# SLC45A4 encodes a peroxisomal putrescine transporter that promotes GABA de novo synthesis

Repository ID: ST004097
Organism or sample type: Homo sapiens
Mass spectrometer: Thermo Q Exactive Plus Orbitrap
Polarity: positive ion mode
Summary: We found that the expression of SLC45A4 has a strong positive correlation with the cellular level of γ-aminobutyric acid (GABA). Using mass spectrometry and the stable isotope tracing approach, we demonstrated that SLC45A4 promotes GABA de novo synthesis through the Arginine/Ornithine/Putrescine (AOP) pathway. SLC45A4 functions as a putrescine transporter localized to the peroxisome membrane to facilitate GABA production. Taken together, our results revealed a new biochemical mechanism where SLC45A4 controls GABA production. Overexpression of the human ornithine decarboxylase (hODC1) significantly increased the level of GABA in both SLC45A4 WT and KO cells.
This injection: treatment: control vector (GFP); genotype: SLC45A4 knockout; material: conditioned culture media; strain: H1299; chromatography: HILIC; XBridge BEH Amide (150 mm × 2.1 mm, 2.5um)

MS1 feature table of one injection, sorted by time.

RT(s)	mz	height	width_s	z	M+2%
416	556.885	6.2e4	9	-	-
416	550.915	5.7e4	11	-	-
416	612.943	5.1e4	5	-	-
416	478.860	4.9e4	8	-	-
416	242.023	4.7e4	35	-	-
416	124.024	4.5e4	8	-	-
416	183.113	4.2e4	3	-	-
416	141.984	1.0e5	44	-	-
416	121.069	7.0e4	18	-	-
416	87.067	6.0e4	41	-	-
417	245.113	5.6e4	8	-	-
417	139.050	2.1e5	59	-	-
417	393.298	1.0e5	43	-	-
417	168.077	5.1e4	12	-	-
417	196.155	4.2e4	53	-	-
418	338.108	9.1e4	37	-	-
418	89.055	5.0e4	39	-	-
418	74.061	1.1e5	27	-	-
418	182.103	1.0e5	13	-	-
419	75.101	4.7e4	65	-	-
419	165.076	5.4e4	12	-	-
419	155.965	4.3e4	5	-	-
420	227.992	1.3e5	8	-	-
420	115.062	1.0e5	42	-	-
420	406.280	7.9e4	33	-	-
420	210.019	5.6e4	7	-	-
420	174.149	4.4e4	39	-	-
420	128.071	4.6e4	19	-	-
420	209.139	4.3e4	45	-	-
420	168.063	5.0e4	5	-	-
420	126.067	4.8e4	56	-	-
421	250.995	6.4e4	30	-	-
421	153.077	4.3e4	35	-	-
422	155.076	5.9e4	173	-	-
422	229.987	5.3e4	7	-	-
422	591.938	5.2e4	4	-	-
424	385.210	5.6e4	44	-	-
424	198.186	4.4e4	32	-	-
424	138.030	4.3e4	31	-	-
424	160.097	5.8e4	34	-	-
425	230.175	4.3e4	11	-	-
425	101.060	5.3e4	58	-	-
426	113.035	5.1e4	54	-	-
426	186.953	5.5e4	29	-	-
427	130.061	1.2e5	42	-	-
427	179.118	4.6e4	109	-	-
427	200.201	4.3e4	34	-	-
428	200.968	6.7e4	30	-	-
428	194.998	7.2e4	38	-	-
428	591.938	6.4e4	3	-	-
429	76.040	7.7e4	13	-	-
429	302.825	4.3e4	16	-	-
430	369.077	7.8e4	7	-	-
430	216.980	4.3e4	22	-	-
431	347.094	1.8e5	7	-	-
431	230.917	6.1e4	26	-	-
431	180.049	5.5e4	38	-	-
431	394.353	4.5e4	14	-	-
431	208.935	9.7e4	31	-	-
431	207.018	9.4e4	32	-	-
431	214.984	8.2e4	25	-	-
431	120.056	5.4e4	71	-	-
431	163.983	5.2e4	29	-	-
431	158.067	4.9e4	38	-	-
432	234.170	1.2e5	43	-	-
436	296.101	5.8e4	92	-	-
436	232.023	6.5e4	32	-	-
438	365.106	2.4e5	8	1	-
438	360.150	1.1e5	8	-	-
438	264.061	8.7e4	31	-	-
438	249.050	1.4e5	32	-	-
438	226.034	5.7e4	30	-	-
439	540.331	4.4e4	15	-	-
439	254.005	1.7e5	30	-	-
439	247.034	8.8e4	31	-	-
439	259.105	4.4e4	28	-	-
439	233.005	4.8e4	29	-	-
440	227.068	1.4e5	97	-	-
440	269.016	1.3e5	31	-	-
445	232.047	4.4e4	23	-	-
446	81.045	1.7e5	557	-	-
446	326.217	4.7e4	31	-	-
446	116.090	4.4e4	25	-	-
447	264.254	4.8e4	35	-	-
447	402.117	4.3e4	27	-	-
447	289.293	4.3e4	27	-	-
447	584.357	5.0e4	37	-	-
448	330.958	8.8e4	21	-	-
448	415.278	5.0e4	26	-	-
448	350.327	4.9e4	102	-	-
448	680.443	4.2e4	8	-	-
448	288.290	2.1e5	545	-	-
448	393.103	5.9e4	19	-	-
448	395.239	4.5e4	5	-	-
448	209.173	4.4e4	37	-	-
448	276.018	4.2e4	3	-	-
449	327.142	4.5e4	29	-	-
449	291.966	4.2e4	5	-	-
449	130.097	9.9e4	7	-	-
449	430.265	5.2e4	40	-	-
449	241.148	5.1e4	44	-	-
449	181.134	5.0e4	111	-	-
449	185.081	4.6e4	80	-	-
449	278.132	4.3e4	42	-	-
449	362.226	2.3e5	128	-	-
449	188.035	1.1e5	12	-	-
449	268.984	5.8e4	16	-	-
449	628.383	5.1e4	10	-	-
449	235.154	4.4e4	50	-	-
450	207.159	6.3e4	154	-	-
450	273.043	6.2e4	15	-	-
450	380.255	5.8e4	122	-	-
450	159.113	4.6e4	91	-	-
450	342.213	4.4e4	54	-	-
450	147.135	2.2e5	7	-	-
450	203.223	8.9e4	22	-	-
450	293.146	6.2e4	7	-	-
450	459.304	6.0e4	11	-	-
450	460.275	4.3e4	3	-	-
450	195.149	4.5e4	4	-	-
451	119.086	4.7e4	91	-	-
451	217.107	1.0e5	5	-	-
451	131.047	9.6e4	12	-	-
451	132.054	1.6e5	13	-	-
451	207.014	7.2e4	13	-	-
451	117.030	4.2e4	26	-	-
452	371.047	8.2e4	11	-	-
452	153.103	5.8e4	283	-	-
452	164.079	5.4e4	134	-	-
452	481.317	4.7e4	10	-	-
452	205.130	2.0e5	11	-	-
452	437.035	1.8e5	10	-	-
452	146.118	1.1e5	13	-	-
452	379.032	6.5e4	10	-	-
452	389.258	4.6e4	45	-	-
452	214.144	4.4e4	6	-	-
452	302.197	4.4e4	37	-	-
452	291.253	4.2e4	8	-	-
452	359.092	2.0e5	11	-	-
452	139.050	1.3e5	6	-	-
452	354.114	1.2e5	9	-	-
452	331.093	7.7e4	9	-	-
452	274.274	7.6e4	178	-	-
452	170.056	7.0e4	11	-	-
452	263.017	6.5e4	14	-	-
452	129.066	6.1e4	18	-	-
452	264.144	5.6e4	52	-	-
452	153.077	4.7e4	12	-	-
452	205.143	4.2e4	11	-	-
453	152.032	2.3e5	11	-	-
453	459.017	1.2e5	12	-	-
453	253.045	8.7e4	92	-	-
453	378.092	8.0e4	15	-	-
453	349.065	5.8e4	9	-	-
453	505.161	5.4e4	5	-	-
453	564.360	5.3e4	22	-	-
453	293.196	4.5e4	9	-	-
453	252.171	8.6e4	14	-	-
453	310.222	6.0e4	134	-	-
453	246.976	5.4e4	14	-	-
453	306.940	4.9e4	10	-	-
453	203.092	4.8e4	47	-	-
453	315.128	1.3e5	6	-	-
453	102.075	8.0e4	13	-	-
453	140.057	5.3e4	32	-	-
453	323.197	4.4e4	9	-	-
453	415.053	4.4e4	2	-	-
453	438.037	4.3e4	5	-	-
454	192.044	8.8e4	14	-	-
454	226.050	4.9e4	9	-	-
454	437.291	4.9e4	59	-	-
454	401.207	1.6e5	124	1	-
454	149.083	8.7e4	12	-	-
454	335.182	8.1e4	121	-	-
454	171.062	6.3e4	12	-	-
454	540.330	5.7e4	25	-	-
454	116.082	4.8e4	14	-	-
454	227.089	4.7e4	35	-	-
454	267.027	4.5e4	13	-	-
454	333.022	4.4e4	7	-	-
454	138.066	4.4e4	99	-	-
454	213.160	4.2e4	2	-	-
454	252.096	6.6e4	8	-	-
454	394.353	4.5e4	77	-	-
454	386.239	4.4e4	52	-	-
454	226.034	4.2e4	5	-	-
454	284.999	4.2e4	10	-	-
454	123.081	4.2e4	11	-	-
455	438.380	5.4e4	115	-	-
455	230.140	5.3e4	271	-	-
455	527.143	4.9e4	7	-	-
455	399.178	7.9e4	16	-	-
455	147.021	1.5e5	6	-	-
455	130.003	6.1e4	9	-	-
455	342.239	4.5e4	52	-	-
456	82.053	4.6e4	145	-	-
456	385.278	4.4e4	8	-	-
457	278.132	4.8e4	3	-	-
457	302.197	4.8e4	61	-	-
457	680.444	4.4e4	22	-	-
